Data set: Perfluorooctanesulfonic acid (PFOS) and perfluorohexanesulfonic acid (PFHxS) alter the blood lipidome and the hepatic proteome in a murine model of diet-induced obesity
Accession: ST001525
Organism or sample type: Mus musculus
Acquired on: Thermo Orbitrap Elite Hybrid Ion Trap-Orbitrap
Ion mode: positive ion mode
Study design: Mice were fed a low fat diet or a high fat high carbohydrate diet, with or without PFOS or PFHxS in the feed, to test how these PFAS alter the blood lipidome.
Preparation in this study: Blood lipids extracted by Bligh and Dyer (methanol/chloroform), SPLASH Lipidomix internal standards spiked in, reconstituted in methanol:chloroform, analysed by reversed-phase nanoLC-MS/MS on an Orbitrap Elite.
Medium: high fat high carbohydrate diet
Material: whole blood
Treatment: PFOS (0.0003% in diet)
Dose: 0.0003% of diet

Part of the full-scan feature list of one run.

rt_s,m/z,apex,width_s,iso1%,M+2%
2776,429.727,2.7e3,77,-,-
2779,444.104,3.5e3,94,-,-
2779,429.448,2.7e3,43,-,-
2779,428.728,2.2e3,51,-,-
2779,428.399,2.1e3,48,-,-
2779,535.005,2.1e3,23,-,-
2779,429.751,1.9e3,27,-,-
2779,1025.215,1.7e3,31,-,-
2782,429.715,3.9e3,26,41,-
2782,429.666,3.0e3,43,-,-
2782,354.788,2.5e3,28,-,-
2782,428.618,2.3e3,35,-,-
2782,428.431,1.9e3,27,-,-
2782,355.332,1.8e3,15,-,-
2782,355.415,1.8e3,19,-,-
2782,355.400,1.7e3,31,-,-
2782,354.582,1.6e3,27,-,-
2782,354.798,1.5e3,31,-,-
2786,429.466,3.7e3,85,-,-
2786,355.356,2.3e3,15,-,-
2786,354.648,1.7e3,43,-,-
2790,527.158,1.0e4,21,-,-
2790,428.623,3.9e3,33,-,-
2790,429.572,3.8e3,94,-,-
2790,428.576,3.7e3,40,-,-
2790,428.567,3.5e3,23,-,-
2790,391.284,3.4e3,15,-,-
2790,428.605,3.3e3,39,-,-
2790,429.723,3.0e3,46,-,-
2790,354.677,2.5e3,50,-,-
2790,354.710,2.4e3,170,-,-
2790,355.466,1.6e3,23,-,-
2795,931.201,2.4e3,60,-,-
2795,413.112,1.8e3,46,-,-
2799,543.135,3.5e3,52,-,-
2799,355.348,1.7e3,25,-,-
2803,693.115,8.9e3,25,-,-
2803,381.298,8.3e3,29,-,-
2803,428.489,4.1e3,25,-,-
2803,429.657,3.8e3,68,-,-
2803,1227.298,3.8e3,89,-,-
2803,1225.298,3.6e3,56,-,-
2803,428.519,3.4e3,57,-,-
2803,430.528,3.2e3,54,-,-
2803,1300.318,3.0e3,21,96,-
2803,428.637,2.9e3,29,-,-
2803,852.247,2.8e3,17,-,-
2803,430.696,2.7e3,25,-,-
2803,355.530,2.5e3,93,-,-
2803,430.662,2.0e3,40,-,-
2803,355.426,2.0e3,31,-,-
2807,695.112,2.0e3,25,-,-
2811,429.673,2.8e3,89,-,-
2811,641.068,2.4e3,85,-,-
2811,581.121,2.2e3,21,-,-
2811,431.727,1.3e3,37,-,-
2815,429.706,3.5e3,42,-,-
2815,430.409,1.8e3,48,-,-
2820,416.072,4.8e3,49,-,-
2820,417.070,4.2e3,17,-,-
2824,354.664,2.3e3,25,-,-
2824,429.543,2.0e3,37,-,-
2828,429.633,3.7e3,93,-,-
2828,725.140,3.2e3,25,-,-
2828,355.481,2.9e3,29,-,-
2832,358.048,8.2e3,45,-,-
2832,429.789,6.4e3,70,-,-
2832,687.183,6.1e3,16,-,-
2832,428.391,5.8e3,24,-,-
2832,429.599,5.5e3,29,-,-
2832,428.711,5.0e3,29,-,-
2832,428.592,4.8e3,33,-,-
2832,429.648,4.8e3,29,-,-
2832,429.471,4.7e3,61,-,-
2832,428.571,4.6e3,53,-,-
2832,428.671,4.5e3,53,-,-
2832,429.496,4.5e3,46,-,-
2832,428.701,4.1e3,53,-,-
2832,429.521,4.0e3,53,-,-
2832,399.039,3.9e3,84,-,-
2832,354.786,3.8e3,20,-,-
2832,428.437,3.8e3,49,-,-
2832,429.700,3.8e3,105,-,-
2832,428.662,3.7e3,49,-,-
2832,355.355,3.6e3,25,-,-
2832,354.760,3.5e3,24,-,-
2832,1338.341,3.5e3,45,-,-
2832,355.452,3.2e3,33,-,-
2832,354.608,2.8e3,54,-,-
2832,355.581,2.5e3,17,-,-
2832,354.779,2.5e3,57,-,-
2832,354.684,2.5e3,80,-,-
2832,354.564,1.8e3,29,-,-
2836,685.185,2.0e4,16,-,-
2836,427.924,1.2e4,41,-,-
2836,428.741,1.0e4,20,-,-
2836,354.193,8.2e3,41,-,-
2836,414.057,7.7e3,24,-,-
2836,354.808,7.5e3,28,-,-
2836,429.583,6.4e3,20,-,-
